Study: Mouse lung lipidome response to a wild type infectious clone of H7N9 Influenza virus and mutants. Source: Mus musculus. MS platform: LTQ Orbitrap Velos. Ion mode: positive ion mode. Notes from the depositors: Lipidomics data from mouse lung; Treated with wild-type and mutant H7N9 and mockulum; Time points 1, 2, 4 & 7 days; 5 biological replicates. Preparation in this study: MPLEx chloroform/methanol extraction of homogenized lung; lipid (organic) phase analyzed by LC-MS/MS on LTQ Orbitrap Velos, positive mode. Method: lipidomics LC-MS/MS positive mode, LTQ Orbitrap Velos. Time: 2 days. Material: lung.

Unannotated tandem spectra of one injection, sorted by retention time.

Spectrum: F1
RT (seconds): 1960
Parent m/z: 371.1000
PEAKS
116.9679 : 15
195.0357 : 100
268.9496 : 9
285.0095 : 11
310.9966 : 9
329.0071 : 10
353.0432 : 4
355.0697 : 13

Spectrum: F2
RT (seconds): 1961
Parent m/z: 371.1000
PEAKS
128.9397 : 4
146.9882 : 3
194.9764 : 4
241.0684 : 5
259.1330 : 12
328.9733 : 20
353.1713 : 5
355.0552 : 100

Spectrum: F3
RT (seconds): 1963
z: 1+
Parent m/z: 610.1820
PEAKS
147.0659 : 3
149.0449 : 44
167.0555 : 8
221.0843 : 49
225.0432 : 5
239.0946 : 24
266.9991 : 15
268.9790 : 4
281.0512 : 31
285.0097 : 100
299.0617 : 37
326.9663 : 4
344.9760 : 15
355.0700 : 71
400.9847 : 28
415.0361 : 6
418.9951 : 13

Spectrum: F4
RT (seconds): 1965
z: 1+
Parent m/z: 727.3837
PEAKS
593.3350 : 4
607.6465 : 5
629.5625 : 27
642.1252 : 4
653.2860 : 10
654.3792 : 29
667.4696 : 3
668.6672 : 11
669.3497 : 100
708.9634 : 3
709.5896 : 12

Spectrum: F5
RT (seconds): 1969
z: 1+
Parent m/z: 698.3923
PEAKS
221.0628 : 18
251.1122 : 11
295.1337 : 13
364.3112 : 11
369.1819 : 32
393.4102 : 12
442.0643 : 10
489.9425 : 10
491.2343 : 26
507.4881 : 12
518.1033 : 20
533.2025 : 12
557.4376 : 14
563.4302 : 14
574.5637 : 22
577.2892 : 15
578.5760 : 11
593.5310 : 17
600.6292 : 78
604.3341 : 12
617.4316 : 31
635.5107 : 19
638.4752 : 24
640.6509 : 12
653.5468 : 28
680.5062 : 100
681.4799 : 44
689.9019 : 18

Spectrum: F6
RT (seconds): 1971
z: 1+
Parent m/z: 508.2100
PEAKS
90.1108 : 34
123.0800 : 40
149.0236 : 100
155.0096 : 49
186.0207 : 33
312.1483 : 33
365.0910 : 35
478.8162 : 35

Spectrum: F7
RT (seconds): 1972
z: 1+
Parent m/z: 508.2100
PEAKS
123.0466 : 5
254.0307 : 4
289.1853 : 7
297.0984 : 5
307.1631 : 32
341.1786 : 4
367.3555 : 6
372.1448 : 5
373.1571 : 23
373.8058 : 4
418.1646 : 6
419.4926 : 5
421.3663 : 32
431.1012 : 6
443.8561 : 7
445.2827 : 100
447.3913 : 14
448.3158 : 7
449.7225 : 13
450.4657 : 14
463.3809 : 85
464.5309 : 6
466.3351 : 4
478.4709 : 5
489.3569 : 37
490.3667 : 59
491.2496 : 20
492.0999 : 17

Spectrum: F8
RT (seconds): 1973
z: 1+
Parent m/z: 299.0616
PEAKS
109.1234 : 13
127.0909 : 7
151.0657 : 6
159.1064 : 11
165.1865 : 7
185.1880 : 9
187.0778 : 13
197.1627 : 13
197.8151 : 7
199.0499 : 35
225.2204 : 12
229.1851 : 8
235.1354 : 11
237.2198 : 7
239.1711 : 33
240.1392 : 11
241.0535 : 12
243.1862 : 13
253.1077 : 22
254.0670 : 17
256.2518 : 13
257.2219 : 34
257.9454 : 21
263.1708 : 17
267.2369 : 16
281.1511 : 100
282.0179 : 10
283.0729 : 46

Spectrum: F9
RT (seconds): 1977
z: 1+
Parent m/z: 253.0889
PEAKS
111.1287 : 6
123.1659 : 8
142.8682 : 5
151.0960 : 6
154.9738 : 3
161.0581 : 7
169.1687 : 5
193.0898 : 15
195.0134 : 51
197.1270 : 7
207.2201 : 12
210.9836 : 89
217.2409 : 21
235.1503 : 100
236.1986 : 9

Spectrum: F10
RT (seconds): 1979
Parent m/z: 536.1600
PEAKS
281.0310 : 24
429.0672 : 4
431.0937 : 4
503.1322 : 34
519.1081 : 100

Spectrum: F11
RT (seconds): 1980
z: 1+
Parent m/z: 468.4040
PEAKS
134.9813 : 100
391.2206 : 48
405.3770 : 5
423.2424 : 96
450.3701 : 8
451.3399 : 14

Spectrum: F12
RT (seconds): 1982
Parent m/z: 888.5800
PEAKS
269.1523 : 7
293.1239 : 7
361.2192 : 43
385.2791 : 60
485.2096 : 12
486.2357 : 9
487.3104 : 12
505.2101 : 73
509.2299 : 22
510.2584 : 18
601.5226 : 8
604.3702 : 6
627.8306 : 7
628.5654 : 7
685.6040 : 6
703.6588 : 100
747.6012 : 8
798.5452 : 8
801.6530 : 40
807.5892 : 35
825.6205 : 23
828.8646 : 6
843.6465 : 19
852.7482 : 5
856.7374 : 10
870.7457 : 52
871.6526 : 71
888.5811 : 56

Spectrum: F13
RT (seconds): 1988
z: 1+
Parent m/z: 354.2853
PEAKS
103.0435 : 100
175.0472 : 79
266.9796 : 19
309.2006 : 4
336.3128 : 10
337.2057 : 33

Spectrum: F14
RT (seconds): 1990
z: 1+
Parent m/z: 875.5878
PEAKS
92.9550 : 5
133.8937 : 4
144.8609 : 6
153.1281 : 7
154.1626 : 4
154.1669 : 4
163.1104 : 8
164.8277 : 5
172.0032 : 6
184.0731 : 76
185.0767 : 10
198.2108 : 5
205.1584 : 12
209.8969 : 4
212.0676 : 11
219.1740 : 100
282.1430 : 8
292.3011 : 6
334.1761 : 54
336.1902 : 8
373.9861 : 5
433.0129 : 6
472.1730 : 6
527.3463 : 5
552.3424 : 75
691.8295 : 6
762.0067 : 5
770.5078 : 62

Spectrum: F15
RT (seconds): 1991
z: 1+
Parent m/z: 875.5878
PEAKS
219.1785 : 7
334.1661 : 5
366.1848 : 5
394.2601 : 10
496.3175 : 10
552.3575 : 55
575.6079 : 4
584.3702 : 15
601.5414 : 6
602.6816 : 4
604.5112 : 4
606.3840 : 4
612.3881 : 8
657.5270 : 6
662.4601 : 5
689.7957 : 4
690.6694 : 28
714.4624 : 38
718.4418 : 8
757.6422 : 4
770.4697 : 100
788.4462 : 9
802.6064 : 16
819.4877 : 9
825.6541 : 5
830.5186 : 12
843.6083 : 15
857.5243 : 22

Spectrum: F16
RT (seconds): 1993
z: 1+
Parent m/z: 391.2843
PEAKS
113.0604 : 35
148.9327 : 100
166.9115 : 20
260.9686 : 26
279.1003 : 99
373.3116 : 4

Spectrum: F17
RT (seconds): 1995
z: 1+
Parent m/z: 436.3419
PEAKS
98.9842 : 54
100.1121 : 100
106.8707 : 5
149.0233 : 44
167.0326 : 7
169.0867 : 5
206.1997 : 5
232.9012 : 5
235.8860 : 5
237.2434 : 5
375.1954 : 6
416.7545 : 5
436.3484 : 12

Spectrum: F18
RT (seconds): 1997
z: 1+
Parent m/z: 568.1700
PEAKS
252.1853 : 4
281.1793 : 7
312.3231 : 5
327.3095 : 6
341.3065 : 8
351.4230 : 5
371.0194 : 6
425.4566 : 5
438.3776 : 8
463.1787 : 22
469.2588 : 9
470.5297 : 6
474.4533 : 8
477.1938 : 5
481.3482 : 14
487.5652 : 19
493.5109 : 5
505.4728 : 69
508.2926 : 19
510.4041 : 10
511.3192 : 6
519.2203 : 20
522.7285 : 21
523.4586 : 100
527.2497 : 6
532.3652 : 8
550.4316 : 48
551.6804 : 24

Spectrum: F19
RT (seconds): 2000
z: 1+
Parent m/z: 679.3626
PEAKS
163.0550 : 9
184.1304 : 8
257.0452 : 18
349.2667 : 10
355.1842 : 9
381.2431 : 11
430.0917 : 14
475.2802 : 16
491.2046 : 17
493.4214 : 9
520.5654 : 12
533.6428 : 15
547.4910 : 9
558.3904 : 8
591.2979 : 12
598.4717 : 10
600.6938 : 8
605.6159 : 24
606.4072 : 59
619.4847 : 14
621.4208 : 61
622.7690 : 15
633.7880 : 19
637.3157 : 23
643.4993 : 29
660.3201 : 8
661.5903 : 100
662.6420 : 42

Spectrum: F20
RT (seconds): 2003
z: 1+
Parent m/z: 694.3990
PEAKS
183.9488 : 21
327.0181 : 6
356.1781 : 7
437.3048 : 10
461.3261 : 7
491.5751 : 9
509.4873 : 18
522.4641 : 9
535.3245 : 8
550.4995 : 6
551.5168 : 60
573.5110 : 7
596.5402 : 7
605.4637 : 9
613.6273 : 7
621.3636 : 100
622.3638 : 8
630.8961 : 11
631.6913 : 28
634.2733 : 9
636.4512 : 13
637.4299 : 6
649.5378 : 26
658.1512 : 8
659.2763 : 8
675.4922 : 17
676.4445 : 76
677.4699 : 6

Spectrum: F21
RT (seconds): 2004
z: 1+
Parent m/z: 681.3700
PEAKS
397.2485 : 10
475.3512 : 9
487.0506 : 9
496.4842 : 20
498.3477 : 11
533.9736 : 10
547.2968 : 13
557.5538 : 9
567.4040 : 10
589.6025 : 8
605.5561 : 15
616.2341 : 9
617.4247 : 23
618.3696 : 14
621.2491 : 61
622.2877 : 100
623.3314 : 22
624.6448 : 13
627.1395 : 14
628.5815 : 11
635.2560 : 14
636.5570 : 21
637.4728 : 10
644.9565 : 9
646.0098 : 16
662.6790 : 19
663.4586 : 70
672.8489 : 29

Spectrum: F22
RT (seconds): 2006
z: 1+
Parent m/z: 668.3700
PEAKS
223.0517 : 3
272.2082 : 3
279.1140 : 5
280.1171 : 6
336.1803 : 4
337.1837 : 3
434.1585 : 5
435.1586 : 4
453.1143 : 3
454.1245 : 5
455.1267 : 6
510.1877 : 19
511.1905 : 26
567.2535 : 8
622.3117 : 11
623.3160 : 100

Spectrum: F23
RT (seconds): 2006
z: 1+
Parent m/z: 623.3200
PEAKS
147.1167 : 4
148.1199 : 2
189.1631 : 1
190.1674 : 1
223.0519 : 1
239.0465 : 1
244.9974 : 3
246.0002 : 1
295.1094 : 2
296.1128 : 2
321.0286 : 1
322.0327 : 1
377.0916 : 3
378.0945 : 4
379.0975 : 1
433.1536 : 15
434.1572 : 25
435.1596 : 13
510.1895 : 1
566.2492 : 1
623.3163 : 100

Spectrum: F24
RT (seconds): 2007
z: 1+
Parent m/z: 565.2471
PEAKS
215.0891 : 4
241.1738 : 4
271.1806 : 12
279.1004 : 6
335.1727 : 18
453.1322 : 7
509.1917 : 100
509.8242 : 7

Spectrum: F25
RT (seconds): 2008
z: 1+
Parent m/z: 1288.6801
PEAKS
514.6006 : 10
626.2238 : 6
790.5034 : 14
834.8138 : 12
838.2017 : 6
907.6891 : 34
1003.4498 : 9
1066.8104 : 29
1094.3058 : 14
1198.4376 : 5
1227.3997 : 22
1246.3102 : 53
1258.5450 : 23
1270.7125 : 41
1288.6976 : 100

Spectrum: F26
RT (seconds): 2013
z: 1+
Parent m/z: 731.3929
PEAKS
183.9973 : 64
185.1260 : 6
338.2136 : 8
391.3236 : 4
392.3546 : 4
393.3994 : 6
453.4614 : 4
481.3439 : 100
513.0393 : 9
513.7119 : 4
581.7867 : 6
590.5864 : 7
621.3936 : 6
633.5995 : 17
637.6730 : 4
643.7373 : 6
646.6190 : 12
657.6196 : 6
671.5851 : 4
675.5554 : 5
686.4194 : 9
688.2634 : 8
689.4005 : 5
695.8219 : 5
699.3845 : 15
713.5809 : 39
714.6914 : 5
716.1329 : 4

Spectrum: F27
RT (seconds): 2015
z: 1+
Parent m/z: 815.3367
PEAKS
116.9680 : 42
184.0731 : 53
195.0358 : 100
630.5516 : 5

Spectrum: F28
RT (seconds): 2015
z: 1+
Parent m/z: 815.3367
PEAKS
183.9962 : 11
194.9581 : 100
629.6083 : 22
630.5942 : 57
673.6182 : 4
796.6404 : 6
797.6069 : 7

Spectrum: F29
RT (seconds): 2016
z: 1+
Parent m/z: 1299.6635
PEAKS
287.0996 : 11
678.4079 : 5
851.6027 : 26
926.2411 : 13
992.8942 : 11
1214.3699 : 37
1243.5858 : 100
1256.3221 : 8
1281.7539 : 35

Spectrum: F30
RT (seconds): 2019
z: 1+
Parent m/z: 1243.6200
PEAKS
318.3337 : 9
434.3651 : 7
566.3522 : 5
567.2717 : 6
621.4504 : 76
622.3711 : 100
623.4214 : 55
626.4403 : 3
671.0296 : 6
958.7982 : 6
1001.1725 : 6
1041.9297 : 9
1201.8495 : 3
1225.7655 : 18

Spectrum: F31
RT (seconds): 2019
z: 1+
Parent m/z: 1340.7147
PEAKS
507.6998 : 11
689.5341 : 10
702.5583 : 8
704.2131 : 7
705.3377 : 11
719.2389 : 100
720.3438 : 83
829.8915 : 8
882.6478 : 8
908.5500 : 7
1000.9360 : 12
1073.7783 : 4
1136.3976 : 3
1157.6128 : 4
1194.2765 : 3
1218.2509 : 9
1274.3575 : 13
1322.6406 : 8

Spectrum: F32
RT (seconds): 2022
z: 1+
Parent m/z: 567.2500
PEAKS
159.0804 : 16
160.0837 : 13
175.0156 : 6
215.1425 : 26
216.1461 : 29
217.1492 : 10
223.0519 : 46
224.0551 : 42
225.0569 : 21
271.2050 : 22
272.2087 : 30
273.2118 : 25
279.1139 : 22
280.1178 : 32
281.1205 : 22
336.1795 : 9
337.1847 : 12
377.0924 : 7
378.0945 : 23
379.0970 : 21
398.0632 : 8
399.0640 : 9
454.1254 : 18
455.1281 : 48
509.1635 : 6
510.1881 : 15
511.1908 : 64
567.2530 : 100

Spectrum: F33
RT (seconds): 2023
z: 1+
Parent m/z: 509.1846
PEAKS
223.0706 : 17
279.1575 : 10
397.1396 : 6
453.1849 : 100
454.0759 : 22

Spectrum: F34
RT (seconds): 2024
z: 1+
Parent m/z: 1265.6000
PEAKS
643.3287 : 57
644.3253 : 100
645.3160 : 63

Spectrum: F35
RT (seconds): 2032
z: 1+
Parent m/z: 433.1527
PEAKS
215.1188 : 8
223.0073 : 7
245.0031 : 11
279.1032 : 22
321.0311 : 30
335.2091 : 5
377.1053 : 100

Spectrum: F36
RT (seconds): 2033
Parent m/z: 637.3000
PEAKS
393.0864 : 6
525.1796 : 24
581.2424 : 100
637.3049 : 36

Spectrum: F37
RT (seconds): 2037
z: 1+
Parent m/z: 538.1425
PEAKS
281.0240 : 9
282.0385 : 5
282.9927 : 11
475.3809 : 4
492.4883 : 7
493.2692 : 13
505.0595 : 35
519.6581 : 4
520.5055 : 12
521.1340 : 100

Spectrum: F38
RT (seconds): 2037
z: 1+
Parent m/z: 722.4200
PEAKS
100.1122 : 100
101.1154 : 29
184.0731 : 12
623.3165 : 5

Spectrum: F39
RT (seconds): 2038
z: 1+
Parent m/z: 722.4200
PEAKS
184.0977 : 10
450.5076 : 5
468.3655 : 4
478.3706 : 7
496.3957 : 20
537.5272 : 4
579.6500 : 5
581.5314 : 3
621.4612 : 9
622.3190 : 31
623.3944 : 100
624.5265 : 7
677.6375 : 6
681.3192 : 5
704.4447 : 25
705.6060 : 12

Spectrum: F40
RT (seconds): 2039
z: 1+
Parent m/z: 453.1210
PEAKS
223.0041 : 26
241.0198 : 3
279.0885 : 8
397.0573 : 100
397.7180 : 5
453.1192 : 11

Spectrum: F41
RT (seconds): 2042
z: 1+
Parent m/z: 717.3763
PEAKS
184.1038 : 16
337.0856 : 10
380.1734 : 9
421.3250 : 12
433.3226 : 11
452.7283 : 9
463.3213 : 16
519.8683 : 11
525.2928 : 9
545.4655 : 11
552.1425 : 11
573.5457 : 12
574.5946 : 18
576.5917 : 24
619.6703 : 96
621.4840 : 15
640.6150 : 11
643.3678 : 11
654.4530 : 20
657.5411 : 27
659.5006 : 26
660.5580 : 11
670.3121 : 10
672.3044 : 12
681.4908 : 15
699.5148 : 100
700.5847 : 38
708.3989 : 10

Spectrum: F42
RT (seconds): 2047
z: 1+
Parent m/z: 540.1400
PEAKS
283.1330 : 7
284.1338 : 3
435.3228 : 3
455.2537 : 4
459.4823 : 6
476.9350 : 4
477.5641 : 14
482.1564 : 5
495.4861 : 31
504.5521 : 4
505.4877 : 3
507.1773 : 17
521.6432 : 9
522.5631 : 37
523.3082 : 100

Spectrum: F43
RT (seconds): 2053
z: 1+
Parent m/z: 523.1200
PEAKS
207.0005 : 9
209.0724 : 5
223.1009 : 45
224.1043 : 19
225.0544 : 26
281.0739 : 72
282.0157 : 34
283.0307 : 84
297.1016 : 23
298.1592 : 13
299.0595 : 55
300.0299 : 13
301.0415 : 38
405.4020 : 3
441.3684 : 4
459.4818 : 3
460.4977 : 4
463.3452 : 7
464.4225 : 3
465.4315 : 4
477.4309 : 18
478.4594 : 4
487.5897 : 7
491.2292 : 7
504.5062 : 33
505.2461 : 100
506.5036 : 5
507.1513 : 5

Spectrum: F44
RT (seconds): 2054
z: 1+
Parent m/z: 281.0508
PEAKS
104.9871 : 13
109.0868 : 3
113.0034 : 4
123.1033 : 5
137.0979 : 6
151.0787 : 5
155.0546 : 3
165.1348 : 5
169.2037 : 5
199.1020 : 4
205.1059 : 5
206.2210 : 3
207.1371 : 6
211.2569 : 3
221.0841 : 100
221.9435 : 3
223.1672 : 10
225.1138 : 4
235.1904 : 5
239.1055 : 8
245.2219 : 19
262.2697 : 6
263.2194 : 95
264.1794 : 13

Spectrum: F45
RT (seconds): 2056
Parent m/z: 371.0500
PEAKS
116.9681 : 38
118.9837 : 3
195.0359 : 100
268.9497 : 10
310.9970 : 5

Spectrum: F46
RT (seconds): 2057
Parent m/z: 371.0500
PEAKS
129.0803 : 20
146.9853 : 18
194.9649 : 28
241.1665 : 18
259.1281 : 70
267.0373 : 3
268.7029 : 7
294.9251 : 13
310.9818 : 12
313.0656 : 4
314.1837 : 11
315.2523 : 6
325.2660 : 4
326.2821 : 5
328.9443 : 100
329.8089 : 4
353.0259 : 33
354.0841 : 6
355.0518 : 74

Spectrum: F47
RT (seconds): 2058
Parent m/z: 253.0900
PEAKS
109.1096 : 5
111.1355 : 3
151.1657 : 3
169.1266 : 4
177.0959 : 5
179.2277 : 4
183.2319 : 7
193.1004 : 21
195.0274 : 40
197.1490 : 14
207.1727 : 15
209.2191 : 3
211.0239 : 51
217.1542 : 13
235.1724 : 100
236.1620 : 5

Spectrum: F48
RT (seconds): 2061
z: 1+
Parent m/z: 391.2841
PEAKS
113.0915 : 36
148.9974 : 100
167.0232 : 20
261.2351 : 21
279.1391 : 91
279.7763 : 5
373.3871 : 7

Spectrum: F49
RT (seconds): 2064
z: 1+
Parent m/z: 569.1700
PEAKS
300.2115 : 4
495.3007 : 3
506.1765 : 8
523.1432 : 15
524.1476 : 100
551.2118 : 10

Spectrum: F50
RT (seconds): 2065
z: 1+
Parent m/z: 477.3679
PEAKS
109.1007 : 100
123.0786 : 91
123.1159 : 96
173.1007 : 74
211.0454 : 62
216.8567 : 64
388.0583 : 65

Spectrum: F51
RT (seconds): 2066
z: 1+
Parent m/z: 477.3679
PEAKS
123.1159 : 4
163.1328 : 4
169.1365 : 4
195.1191 : 5
259.2947 : 5
269.0925 : 4
275.2053 : 5
296.1412 : 7
303.0453 : 5
327.0668 : 4
341.2703 : 5
347.3679 : 6
370.0443 : 13
379.1989 : 6
396.2451 : 10
414.2902 : 9
417.2917 : 16
419.3383 : 38
420.4510 : 6
421.1631 : 10
431.3145 : 10
432.3564 : 15
434.2746 : 7
435.2555 : 18
441.4509 : 4
445.2296 : 8
459.3816 : 100
460.2656 : 78
